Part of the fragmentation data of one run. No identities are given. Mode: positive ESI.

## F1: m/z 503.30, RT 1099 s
large (over 15%):
375.2363 403.1644 467.1626 485.1836
small (up to 15%):
287.2215 429.1081 439.2181 441.2532 443.2199 449.2812 457.1136 458.0665 459.1312 460.9364 486.1903

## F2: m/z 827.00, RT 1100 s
large (over 15%):
512.4922 698.9300 768.2233 783.2704 790.4402 791.3069 808.1971 809.1051
small (up to 15%):
363.1483 445.0284 555.2332 573.4202 597.4626 699.5546 701.2984 712.8776 724.3926 729.3427 745.3303 762.2534 773.0022 809.6959

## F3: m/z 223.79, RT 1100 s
large (over 15%):
164.9111 177.0156 178.0625 181.1230 182.8741 195.1158 205.0871 206.0769
small (up to 15%):
92.8623 139.0548 146.9671 148.9767 152.8988 163.0473 163.9938 167.0807 179.9938 181.9742 187.0734 194.2289 203.1685 207.0201

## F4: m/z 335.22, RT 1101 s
large (over 15%):
289.1123 299.0403 317.1106
small (up to 15%):
271.0472 275.0986 291.0292

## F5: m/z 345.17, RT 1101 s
large (over 15%):
226.2095 265.1960 327.0883
small (up to 15%):
208.9507 216.9812 247.1774 281.2003 285.2454 299.2891 301.3055 309.1496 326.2001 328.0202

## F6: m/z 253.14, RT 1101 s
large (over 15%):
193.0678 235.1002
small (up to 15%):
197.1026 207.0908 211.1307 217.1338 225.0992 234.1231 236.0232

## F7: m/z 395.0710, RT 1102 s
large (over 15%):
169.0006 235.1250 253.1179 267.1703
small (up to 15%):
123.0156 151.0415 165.0452 167.0483 179.0439 180.9794 193.0798 217.0502 377.0970

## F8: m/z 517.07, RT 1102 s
large (over 15%):
471.1102 481.1778 498.3145 499.1006
small (up to 15%):
371.0964 380.9993 389.1705 390.1484 399.1652 418.1859 435.1868 453.1683 457.2727 459.2104 470.2459 472.1970 473.2041 480.0721

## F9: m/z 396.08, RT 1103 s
large (over 15%):
169.0646 170.0867 236.0374 254.1552 268.2188 351.1120 377.2079 378.0608
small (up to 15%):
150.9942 151.9098 167.0446 191.1215 194.0285 198.1705 203.0300 235.1429 333.1436 348.2987 349.2221 359.1777 364.0780 379.1766

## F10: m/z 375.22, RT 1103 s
large (over 15%):
329.0785 339.1573 357.1565
small (up to 15%):
247.1871 301.0767 311.1491 313.2723 331.0504 333.2326 343.1798 356.2350 358.0809

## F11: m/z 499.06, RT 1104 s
large (over 15%):
371.1494 480.3645 481.0956
small (up to 15%):
321.1065 353.1825 372.1211 401.4514 435.0508 437.2749 445.3408 448.9648 453.1841 454.1745 455.3404 462.2760 463.2715 467.0960 471.4452

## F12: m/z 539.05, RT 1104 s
large (over 15%):
411.1142 521.0945
small (up to 15%):
412.3319 475.1637 493.2675 495.0505 503.0843 520.3099

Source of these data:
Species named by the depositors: Coral reef sea water
MS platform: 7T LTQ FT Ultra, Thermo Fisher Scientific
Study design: Dissolved organic matter in reef seawater was profiled to test how sponge metabolism changes its composition. Seawater entering (inhalant) and exiting (exhalent) two Caribbean sponge species was compared with off reef seawater.
Treatment: off reef seawater
Method: reverse phase LC, positive ESI, FT-ICR
Material: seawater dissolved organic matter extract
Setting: near-shore hard bottom reef
Study: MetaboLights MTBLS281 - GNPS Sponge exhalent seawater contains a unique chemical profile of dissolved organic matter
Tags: Coral reef sea water
